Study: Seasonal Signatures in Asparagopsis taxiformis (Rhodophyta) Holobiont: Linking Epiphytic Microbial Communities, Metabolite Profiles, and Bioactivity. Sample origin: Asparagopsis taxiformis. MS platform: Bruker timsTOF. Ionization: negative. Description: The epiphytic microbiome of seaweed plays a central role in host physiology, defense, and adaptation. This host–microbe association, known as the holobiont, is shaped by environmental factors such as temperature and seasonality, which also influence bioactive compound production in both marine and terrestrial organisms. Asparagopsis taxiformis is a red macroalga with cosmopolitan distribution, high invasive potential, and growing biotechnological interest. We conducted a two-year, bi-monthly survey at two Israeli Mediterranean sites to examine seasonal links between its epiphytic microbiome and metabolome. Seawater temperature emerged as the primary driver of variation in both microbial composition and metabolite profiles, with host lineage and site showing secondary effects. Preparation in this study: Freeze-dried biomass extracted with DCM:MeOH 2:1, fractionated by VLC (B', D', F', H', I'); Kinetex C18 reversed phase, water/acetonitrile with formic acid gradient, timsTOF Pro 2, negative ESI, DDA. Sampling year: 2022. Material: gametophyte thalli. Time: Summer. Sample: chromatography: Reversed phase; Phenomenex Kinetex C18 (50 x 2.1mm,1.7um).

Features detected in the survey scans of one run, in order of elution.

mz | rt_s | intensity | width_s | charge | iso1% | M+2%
720.5039 | 394 | 2.3e3 | 14 | - | - | -
562.6653 | 394 | 2.3e3 | 5 | - | - | -
814.4609 | 394 | 2.2e3 | 8 | - | - | -
442.7426 | 394 | 2.1e3 | 5 | - | - | -
722.5031 | 394 | 2.0e3 | 10 | - | - | -
378.0206 | 394 | 1.8e3 | 9 | - | - | -
468.7564 | 394 | 1.7e3 | 28 | - | - | -
584.6029 | 394 | 1.7e3 | 10 | - | - | -
310.8389 | 394 | 1.5e3 | 5 | - | - | -
494.7782 | 394 | 1.4e3 | 42 | - | - | -
560.6676 | 396 | 3.3e3 | 11 | - | - | -
492.7793 | 396 | 3.2e3 | 60 | - | - | -
490.7808 | 396 | 3.1e3 | 51 | - | - | -
558.6729 | 396 | 3.0e3 | 20 | - | - | -
471.0755 | 396 | 2.7e3 | 10 | - | - | -
456.9520 | 396 | 1.9e3 | 12 | - | - | -
490.6773 | 396 | 1.6e3 | 44 | - | - | -
473.0737 | 397 | 5.7e3 | 10 | - | - | -
470.7552 | 397 | 4.4e3 | 24 | - | - | -
466.6782 | 397 | 4.1e3 | 39 | - | - | -
475.0714 | 397 | 2.6e3 | 12 | - | - | -
771.5184 | 397 | 2.4e3 | 9 | - | - | -
770.5157 | 397 | 2.2e3 | 15 | - | - | -
498.6855 | 397 | 1.9e3 | 23 | - | - | -
656.6607 | 397 | 1.6e3 | 8 | - | - | -
589.0319 | 397 | 1.6e3 | 17 | - | - | -
544.9675 | 399 | 6.5e3 | 5 | - | - | -
452.6983 | 399 | 5.1e3 | 6 | - | - | -
265.1085 | 399 | 4.7e3 | 8 | - | - | -
315.1967 | 399 | 4.3e3 | 7 | - | - | -
398.6698 | 399 | 4.0e3 | 19 | - | - | -
819.5046 | 399 | 3.3e3 | 14 | - | - | -
425.1585 | 399 | 3.2e3 | 6 | - | - | -
294.8439 | 399 | 3.0e3 | 6 | - | - | -
441.1279 | 399 | 2.6e3 | 7 | - | - | -
145.0507 | 399 | 2.6e3 | 6 | - | - | -
396.8394 | 399 | 2.1e3 | 51 | - | - | -
431.1714 | 399 | 2.1e3 | 6 | - | - | -
416.7622 | 399 | 1.9e3 | 6 | - | - | -
804.4877 | 399 | 1.9e3 | 18 | - | - | -
558.7629 | 399 | 1.5e3 | 8 | - | - | -
242.8307 | 399 | 1.4e3 | 8 | - | - | -
532.6748 | 399 | 1.4e3 | 14 | - | - | -
177.0925 | 399 | 1.3e3 | 16 | - | - | -
246.8260 | 399 | 1.3e3 | 18 | - | - | -
592.7326 | 399 | 1.0e3 | 13 | - | - | -
379.2490 | 400 | 6.7e3 | 11 | 1 | 29 | -
400.6678 | 400 | 5.7e3 | 18 | - | - | -
402.6657 | 400 | 3.6e3 | 18 | - | - | -
482.5925 | 400 | 2.6e3 | 13 | - | - | -
512.7205 | 400 | 2.5e3 | 6 | - | - | -
480.5944 | 400 | 2.3e3 | 16 | - | - | -
337.1454 | 400 | 2.1e3 | 7 | - | - | -
806.4870 | 400 | 1.9e3 | 18 | - | - | -
226.8351 | 400 | 1.7e3 | 10 | - | - | -
236.7559 | 400 | 1.7e3 | 23 | - | - | -
658.6598 | 400 | 1.4e3 | 13 | - | - | -
638.6890 | 400 | 1.4e3 | 25 | - | - | -
757.5061 | 400 | 1.1e3 | 10 | - | - | -
844.4168 | 402 | 3.1e3 | 11 | - | - | -
808.5265 | 402 | 2.4e3 | 21 | - | - | -
550.6975 | 402 | 2.0e3 | 21 | - | - | -
688.5166 | 402 | 1.7e3 | 6 | - | - | -
414.9045 | 402 | 1.6e3 | 9 | - | - | -
416.9007 | 402 | 1.4e3 | 13 | - | - | -
684.5127 | 403 | 5.1e3 | 17 | - | - | -
682.5177 | 403 | 4.5e3 | 10 | - | - | -
686.5170 | 403 | 4.2e3 | 10 | - | - | -
764.4417 | 403 | 3.0e3 | 10 | - | - | -
778.5601 | 403 | 2.9e3 | 14 | - | - | -
776.5589 | 403 | 2.6e3 | 21 | - | - | -
780.5570 | 403 | 2.6e3 | 17 | - | - | -
744.6946 | 403 | 2.5e3 | 11 | - | - | -
140.9783 | 403 | 2.5e3 | 145 | - | - | -
700.5137 | 403 | 2.5e3 | 10 | - | - | -
746.6944 | 403 | 2.4e3 | 11 | - | - | -
766.4401 | 403 | 2.4e3 | 11 | - | - | -
348.7546 | 403 | 1.8e3 | 40 | - | - | -
394.8439 | 403 | 1.7e3 | 21 | - | - | -
640.6837 | 403 | 1.6e3 | 31 | - | - | -
576.7352 | 405 | 3.3e3 | 20 | - | - | -
541.7055 | 405 | 2.5e3 | 8 | - | - | -
530.7898 | 405 | 2.2e3 | 6 | - | - | -
295.2284 | 405 | 2.1e3 | 6 | - | - | -
350.7526 | 405 | 1.9e3 | 31 | - | - | -
122.9677 | 406 | 4.7e3 | 144 | - | - | -
400.8681 | 406 | 2.4e3 | 83 | - | - | -
342.9203 | 406 | 1.9e3 | 9 | - | - | -
748.6917 | 406 | 1.5e3 | 7 | - | - | -
624.6628 | 406 | 1.1e3 | 8 | - | - | -
291.1998 | 407 | 6.7e3 | 12 | - | - | -
552.6967 | 407 | 5.2e3 | 38 | - | - | -
374.7337 | 407 | 4.7e3 | 9 | - | - | -
522.6692 | 407 | 4.0e3 | 30 | - | - | -
482.7876 | 407 | 3.8e3 | 15 | - | - | -
520.6713 | 407 | 3.5e3 | 30 | - | - | -
524.6681 | 407 | 3.0e3 | 36 | - | - | -
416.7457 | 407 | 2.8e3 | 41 | - | - | -
340.9227 | 407 | 2.8e3 | 16 | - | - | -
484.7852 | 407 | 2.4e3 | 13 | - | - | -
420.7393 | 407 | 1.8e3 | 11 | - | - | -
418.7418 | 407 | 1.8e3 | 10 | - | - | -
376.9070 | 407 | 1.5e3 | 19 | - | - | -
242.7498 | 407 | 1.4e3 | 11 | - | - | -
596.7328 | 407 | 1.4e3 | 9 | - | - | -
514.8165 | 407 | 1.3e3 | 23 | - | - | -
284.9596 | 409 | 6.0e3 | 9 | - | - | -
594.6075 | 409 | 5.9e3 | 22 | - | - | -
258.8438 | 409 | 5.9e3 | 11 | - | - | -
596.6065 | 409 | 5.5e3 | 16 | - | - | -
380.7273 | 409 | 5.4e3 | 9 | - | - | -
464.8208 | 409 | 4.6e3 | 9 | - | - | -
462.8220 | 409 | 4.3e3 | 11 | - | - | -
396.7395 | 409 | 4.1e3 | 9 | - | - | -
394.7418 | 409 | 4.0e3 | 9 | - | - | -
260.8419 | 409 | 3.5e3 | 12 | - | - | -
256.8460 | 409 | 3.4e3 | 11 | - | - | -
480.7889 | 409 | 3.2e3 | 12 | - | - | -
284.9772 | 409 | 3.2e3 | 9 | - | - | -
286.9754 | 409 | 3.1e3 | 9 | - | - | -
598.6033 | 409 | 2.8e3 | 15 | - | - | -
628.7505 | 409 | 2.5e3 | 14 | - | - | -
158.9393 | 409 | 2.1e3 | 22 | - | - | -
434.7728 | 409 | 1.9e3 | 9 | - | - | -
591.0485 | 409 | 1.7e3 | 11 | - | - | -
448.8082 | 411 | 6.2e3 | 11 | - | - | -
572.7398 | 411 | 6.1e3 | 13 | - | - | -
442.8141 | 411 | 5.5e3 | 12 | - | - | -
652.6485 | 411 | 5.4e3 | 12 | - | - | -
574.7379 | 411 | 5.2e3 | 15 | - | - | -
656.6473 | 411 | 5.2e3 | 14 | - | - | -
294.8438 | 411 | 5.1e3 | 7 | - | - | -
602.6665 | 411 | 4.9e3 | 11 | - | - | -
570.7418 | 411 | 4.0e3 | 11 | - | - | -
676.5939 | 411 | 3.3e3 | 47 | 1 | 52 | -
452.8578 | 411 | 2.8e3 | 16 | - | - | -
682.5874 | 411 | 2.7e3 | 47 | - | - | -
586.7566 | 411 | 2.7e3 | 11 | - | - | -
296.8416 | 411 | 2.3e3 | 9 | - | - | -
588.7550 | 411 | 2.3e3 | 9 | - | - | -
350.8707 | 411 | 2.1e3 | 16 | - | - | -
644.6721 | 411 | 1.9e3 | 8 | - | - | -
454.8554 | 411 | 1.9e3 | 9 | - | - | -
460.8226 | 411 | 1.8e3 | 11 | - | - | -
584.7598 | 411 | 1.8e3 | 8 | - | - | -
900.4088 | 413 | 6.5e3 | 10 | 1 | 46 | -
678.5921 | 413 | 5.1e3 | 46 | 1 | 35 | 94
359.1867 | 413 | 5.0e3 | 7 | - | - | -
658.6534 | 413 | 4.0e3 | 12 | - | - | -
248.9233 | 413 | 3.6e3 | 9 | - | - | -
246.9255 | 413 | 3.5e3 | 14 | - | - | -
660.6563 | 413 | 3.4e3 | 8 | - | - | -
906.4046 | 413 | 2.7e3 | 8 | - | - | -
292.8459 | 413 | 2.3e3 | 9 | - | - | -
400.7493 | 413 | 2.2e3 | 12 | - | - | -
622.6426 | 413 | 2.2e3 | 9 | - | - | -
402.7473 | 413 | 2.1e3 | 7 | - | - | -
578.7311 | 413 | 2.1e3 | 46 | - | - | -
722.5051 | 413 | 2.1e3 | 11 | - | - | -
384.7574 | 413 | 1.9e3 | 9 | - | - | -
580.7277 | 413 | 1.7e3 | 18 | - | - | -
556.6943 | 415 | 6.0e3 | 21 | - | - | -
457.1258 | 415 | 5.2e3 | 11 | - | - | -
286.8392 | 415 | 4.6e3 | 8 | - | - | -
630.6240 | 415 | 4.2e3 | 12 | - | - | -
302.9339 | 415 | 3.5e3 | 7 | - | - | -
472.9799 | 415 | 3.4e3 | 7 | - | - | -
300.9354 | 415 | 3.3e3 | 8 | - | - | -
413.0768 | 415 | 3.1e3 | 8 | - | - | -
648.7371 | 415 | 3.0e3 | 12 | - | - | -
472.7692 | 415 | 2.9e3 | 15 | - | - | -
898.4114 | 415 | 2.7e3 | 10 | 1 | 76 | -
562.5993 | 415 | 2.6e3 | 13 | - | - | -
446.7731 | 415 | 2.5e3 | 10 | - | - | -
716.5460 | 415 | 2.4e3 | 6 | - | - | -
372.7547 | 415 | 2.4e3 | 8 | - | - | -
564.5971 | 415 | 2.2e3 | 14 | - | - | -
646.7387 | 415 | 2.1e3 | 12 | - | - | -
714.5461 | 415 | 2.1e3 | 6 | - | - | -
523.0977 | 415 | 1.8e3 | 6 | - | - | -
433.1645 | 415 | 1.8e3 | 6 | - | - | -
650.7346 | 415 | 1.8e3 | 7 | - | - | -
838.9117 | 415 | 1.8e3 | 7 | - | - | -
369.1282 | 415 | 1.7e3 | 6 | - | - | -
293.2126 | 417 | 5.1e3 | 12 | - | - | -
435.1443 | 417 | 4.2e3 | 12 | - | - | -
268.9476 | 417 | 4.2e3 | 6 | - | - | -
718.5050 | 417 | 3.0e3 | 8 | - | - | -
415.0749 | 417 | 2.8e3 | 10 | - | - | -
514.7354 | 417 | 2.5e3 | 6 | - | - | -
393.1723 | 417 | 2.4e3 | 8 | - | - | -
544.7918 | 417 | 2.4e3 | 12 | - | - | -
742.5241 | 417 | 2.4e3 | 6 | - | - | -
369.1717 | 417 | 2.3e3 | 8 | - | - | -
512.7372 | 417 | 2.0e3 | 9 | - | - | -
444.7758 | 417 | 2.0e3 | 10 | - | - | -
181.1354 | 417 | 1.4e3 | 15 | - | - | -
536.5841 | 418 | 6.3e3 | 8 | - | - | -
426.7651 | 418 | 5.4e3 | 11 | - | - | -
287.2232 | 418 | 5.1e3 | 45 | - | - | -
300.8368 | 418 | 5.0e3 | 6 | - | - | -
319.2279 | 418 | 4.7e3 | 16 | - | - | -
428.7629 | 418 | 4.6e3 | 12 | - | - | -
414.8829 | 418 | 3.1e3 | 8 | - | - | -
456.8118 | 418 | 3.0e3 | 11 | - | - | -
371.2084 | 418 | 2.9e3 | 6 | - | - | -
458.8095 | 418 | 2.7e3 | 14 | - | - | -
472.7073 | 418 | 2.4e3 | 8 | - | - | -
160.9222 | 418 | 1.3e3 | 6 | - | - | -
416.8808 | 420 | 6.3e3 | 8 | - | - | -
309.1737 | 420 | 5.9e3 | 11 | - | - | -
365.2161 | 420 | 5.2e3 | 9 | - | - | -
470.7097 | 420 | 4.2e3 | 11 | - | - | -
397.1387 | 420 | 4.0e3 | 7 | - | - | -
423.1044 | 420 | 3.6e3 | 7 | - | - | -
538.7373 | 420 | 3.5e3 | 8 | - | - | -
468.7122 | 420 | 3.4e3 | 11 | - | - | -
399.1366 | 420 | 3.4e3 | 9 | - | - | -
418.8792 | 420 | 2.9e3 | 8 | - | - | -
257.1398 | 420 | 2.7e3 | 6 | - | - | -
335.0156 | 420 | 2.2e3 | 20 | - | - | -
416.9204 | 420 | 2.0e3 | 13 | - | - | -
424.7673 | 420 | 1.8e3 | 6 | - | - | -
792.5769 | 420 | 1.6e3 | 11 | - | - | -
625.0312 | 420 | 1.5e3 | 6 | - | - | -
516.8156 | 420 | 1.3e3 | 18 | - | - | -
281.1737 | 421 | 6.4e3 | 5 | - | - | -
556.0205 | 421 | 5.6e3 | 7 | - | - | -
305.2157 | 421 | 5.1e3 | 12 | - | - | -
318.2167 | 421 | 4.2e3 | 8 | - | - | -
332.7417 | 421 | 4.0e3 | 26 | - | - | -
274.1816 | 421 | 2.9e3 | 9 | - | - | -
558.0183 | 421 | 2.9e3 | 5 | - | - | -
546.7285 | 421 | 2.3e3 | 6 | - | - | -
329.2706 | 421 | 2.1e3 | 7 | - | - | -
421.1192 | 421 | 2.1e3 | 6 | - | - | -
510.7421 | 421 | 2.0e3 | 26 | - | - | -
217.1811 | 423 | 5.7e3 | 5 | - | - | -
317.0223 | 423 | 4.9e3 | 52 | - | - | -
315.0241 | 423 | 4.1e3 | 59 | - | - | -
330.7437 | 423 | 3.7e3 | 36 | - | - | -
630.7649 | 423 | 2.8e3 | 8 | - | - | -
419.1081 | 423 | 2.5e3 | 5 | - | - | -
271.2285 | 423 | 1.8e3 | 7 | - | - | -
328.7460 | 423 | 1.8e3 | 19 | - | - | -
334.7405 | 423 | 1.5e3 | 19 | - | - | -
184.8638 | 423 | 1.4e3 | 18 | - | - | -
225.1497 | 424 | 4.0e3 | 6 | - | - | -
168.0792 | 424 | 2.7e3 | 5 | - | - | -
628.7684 | 424 | 2.2e3 | 7 | - | - | -
382.7593 | 424 | 2.2e3 | 21 | - | - | -
632.7641 | 424 | 1.8e3 | 6 | - | - | -
286.7384 | 424 | 1.5e3 | 9 | - | - | -
626.6557 | 425 | 1.9e3 | 19 | - | - | -
784.5526 | 425 | 1.7e3 | 7 | - | - | -
180.8423 | 426 | 6.0e3 | 7 | - | - | -
758.5006 | 426 | 4.2e3 | 38 | 1 | 33 | -
614.7331 | 426 | 4.0e3 | 7 | - | - | -
616.7312 | 426 | 3.2e3 | 6 | - | - | -
612.7341 | 426 | 2.7e3 | 7 | - | - | -
624.6570 | 426 | 2.6e3 | 23 | - | - | -
622.6592 | 426 | 2.5e3 | 23 | - | - | -
676.6666 | 426 | 1.8e3 | 7 | - | - | -
296.7598 | 426 | 1.2e3 | 7 | - | - | -
178.8445 | 427 | 6.5e3 | 7 | - | - | -
442.7966 | 427 | 6.4e3 | 9 | - | - | -
788.5472 | 427 | 5.0e3 | 11 | - | - | -
756.5027 | 427 | 3.6e3 | 39 | 1 | 36 | -
790.5454 | 427 | 3.4e3 | 11 | - | - | -
786.5488 | 427 | 3.0e3 | 11 | 1 | 56 | -
140.9380 | 427 | 2.1e3 | 42 | - | - | -
138.9403 | 427 | 2.1e3 | 93 | - | - | -
620.6609 | 427 | 1.8e3 | 13 | - | - | -
678.6655 | 427 | 1.7e3 | 10 | - | - | -
704.5796 | 427 | 1.7e3 | 16 | - | - | -
702.5828 | 427 | 1.6e3 | 10 | - | - | -
792.5422 | 427 | 1.5e3 | 6 | - | - | -
444.7948 | 428 | 5.2e3 | 11 | 3 | 123 | -
642.7286 | 428 | 4.7e3 | 9 | - | - | -
427.0927 | 428 | 4.4e3 | 9 | - | - | -
429.0912 | 428 | 4.3e3 | 9 | - | - | -
572.6609 | 428 | 3.4e3 | 45 | - | - | -
446.7933 | 428 | 2.5e3 | 6 | - | - | -
612.6734 | 428 | 2.5e3 | 7 | - | - | -
440.7978 | 428 | 2.0e3 | 8 | - | - | -
318.7416 | 428 | 1.6e3 | 7 | - | - | -
852.4424 | 428 | 1.4e3 | 5 | - | - | -
622.4864 | 430 | 6.4e3 | 6 | - | - | -
614.4949 | 430 | 6.2e3 | 6 | - | - | -
467.1068 | 430 | 4.8e3 | 14 | - | - | -
382.7438 | 430 | 4.2e3 | 6 | - | - | -
449.1592 | 430 | 4.0e3 | 11 | - | - | -
407.1878 | 430 | 2.8e3 | 9 | - | - | -
644.7268 | 430 | 2.7e3 | 9 | - | - | -
640.7310 | 430 | 2.7e3 | 9 | - | - | -
690.5279 | 430 | 2.2e3 | 6 | - | - | -
676.5161 | 430 | 1.8e3 | 6 | - | - | -
577.1058 | 430 | 1.5e3 | 5 | - | - | -
525.0518 | 430 | 1.4e3 | 7 | - | - | -
475.0789 | 430 | 1.4e3 | 7 | - | - | -
471.1414 | 431 | 5.3e3 | 10 | - | - | -
558.0362 | 431 | 4.1e3 | 8 | - | - | -
376.7493 | 431 | 4.0e3 | 8 | - | - | -
666.8020 | 431 | 3.9e3 | 7 | - | - | -
383.1871 | 431 | 3.3e3 | 8 | - | - | -
664.8034 | 431 | 3.0e3 | 5 | - | - | -
430.8151 | 431 | 2.3e3 | 5 | - | - | -
556.0363 | 431 | 2.3e3 | 5 | - | - | -
560.0344 | 431 | 2.2e3 | 5 | - | - | -
383.1432 | 431 | 2.1e3 | 9 | - | - | -
447.1802 | 431 | 2.0e3 | 8 | - | - | -
465.1017 | 431 | 1.8e3 | 5 | - | - | -
498.7047 | 431 | 1.8e3 | 5 | - | - | -
489.0902 | 431 | 1.8e3 | 9 | - | - | -
537.1133 | 431 | 1.8e3 | 7 | - | - | -
409.1669 | 431 | 1.3e3 | 5 | - | - | -
430.7610 | 432 | 3.2e3 | 9 | - | - | -
235.1343 | 432 | 2.6e3 | 6 | - | - | -
512.6847 | 434 | 6.1e3 | 7 | - | - | -
596.6065 | 434 | 6.0e3 | 6 | - | - | -
590.6126 | 434 | 5.0e3 | 7 | - | - | -
510.6867 | 434 | 4.9e3 | 7 | - | - | -
670.5978 | 434 | 4.7e3 | 22 | - | - | -
672.5953 | 434 | 4.6e3 | 22 | - | - | -
514.6826 | 434 | 4.1e3 | 7 | - | - | -
674.5935 | 434 | 3.2e3 | 23 | - | - | -
456.6760 | 434 | 2.7e3 | 14 | - | - | -
372.7543 | 434 | 2.6e3 | 6 | - | - | -
163.1129 | 434 | 2.3e3 | 11 | - | - | -
432.7583 | 434 | 2.1e3 | 5 | - | - | -
361.0675 | 434 | 2.1e3 | 6 | - | - | -
283.2282 | 434 | 1.7e3 | 24 | - | - | -
508.6888 | 434 | 1.5e3 | 6 | - | - | -
414.7645 | 434 | 1.1e3 | 11 | - | - | -
335.2229 | 435 | 5.9e3 | 7 | - | - | -
562.6955 | 435 | 5.5e3 | 9 | - | - | -
292.8143 | 435 | 3.6e3 | 11 | - | - | -
290.8164 | 435 | 3.3e3 | 22 | - | - | -
552.7335 | 435 | 3.1e3 | 10 | - | - | -
638.5300 | 435 | 2.6e3 | 13 | - | - | -
668.5994 | 435 | 2.2e3 | 23 | - | - | -
409.2624 | 435 | 1.6e3 | 12 | - | - | -
460.7535 | 435 | 1.4e3 | 12 | - | - | -
636.5321 | 435 | 1.3e3 | 9 | - | - | -
798.4681 | 437 | 7.0e3 | 12 | - | - | -
378.8650 | 437 | 6.9e3 | 11 | - | - | -
800.4667 | 437 | 4.9e3 | 13 | - | - | -
754.5175 | 437 | 4.5e3 | 16 | - | - | -
558.6996 | 437 | 4.5e3 | 11 | - | - | -
794.4706 | 437 | 4.3e3 | 10 | - | - | -
624.6015 | 437 | 4.2e3 | 12 | - | - | -
750.5216 | 437 | 3.5e3 | 10 | - | - | -
710.5494 | 437 | 2.7e3 | 14 | - | - | -
604.5933 | 437 | 2.7e3 | 18 | - | - | -
756.5162 | 437 | 2.6e3 | 10 | - | - | -
642.5264 | 437 | 2.5e3 | 19 | - | - | -
296.7596 | 437 | 2.5e3 | 21 | - | - | -
564.6937 | 437 | 2.4e3 | 12 | - | - | -
298.7579 | 437 | 2.2e3 | 11 | - | - | -
602.5950 | 437 | 2.2e3 | 10 | - | - | -
540.6792 | 437 | 1.9e3 | 10 | - | - | -
576.6566 | 437 | 1.7e3 | 22 | - | - | -
802.4642 | 437 | 1.7e3 | 9 | - | - | -
481.0782 | 437 | 1.7e3 | 10 | - | - | -
464.6684 | 437 | 1.5e3 | 15 | - | - | -
748.5244 | 437 | 1.4e3 | 8 | - | - | -
414.6831 | 437 | 1.4e3 | 10 | - | - | -
752.5199 | 439 | 4.9e3 | 13 | - | - | -
353.1976 | 439 | 4.4e3 | 6 | - | - | -
321.2432 | 439 | 2.5e3 | 16 | - | - | -
158.9391 | 439 | 1.8e3 | 46 | - | - | -
172.8835 | 439 | 1.7e3 | 12 | - | - | -
792.4746 | 439 | 1.7e3 | 6 | - | - | -
621.6098 | 439 | 1.7e3 | 10 | - | - | -
294.7620 | 439 | 1.6e3 | 13 | - | - | -
844.4556 | 439 | 1.3e3 | 8 | - | - | -
194.9065 | 439 | 1.3e3 | 10 | - | - | -
684.5722 | 440 | 7.1e3 | 14 | - | - | -
666.6657 | 440 | 6.7e3 | 14 | - | - | -
664.6681 | 440 | 6.6e3 | 14 | - | - | -
642.6212 | 440 | 5.4e3 | 16 | - | - | -
652.6496 | 440 | 4.9e3 | 14 | - | - | -
640.6232 | 440 | 4.8e3 | 18 | - | - | -
650.6522 | 440 | 4.5e3 | 16 | - | - | -
668.6633 | 440 | 3.4e3 | 5 | - | - | -
640.5284 | 440 | 3.3e3 | 17 | - | - | -
682.5751 | 440 | 3.1e3 | 14 | - | - | -
690.5673 | 440 | 3.0e3 | 16 | - | - | -
560.7244 | 440 | 3.0e3 | 8 | - | - | -
866.4567 | 440 | 2.5e3 | 6 | - | - | -
444.8118 | 440 | 2.0e3 | 7 | - | - | -
383.2439 | 440 | 1.8e3 | 11 | - | - | -
730.5584 | 440 | 1.7e3 | 11 | - | - | -
538.6807 | 440 | 1.6e3 | 6 | - | - | -
600.6505 | 442 | 5.4e3 | 14 | - | - | -
644.6202 | 442 | 4.1e3 | 14 | - | - | -
195.1752 | 442 | 3.8e3 | 6 | - | - | -
662.6694 | 442 | 3.7e3 | 14 | - | - | -
423.1344 | 442 | 3.5e3 | 16 | - | - | -
732.5577 | 442 | 3.3e3 | 12 | - | - | -
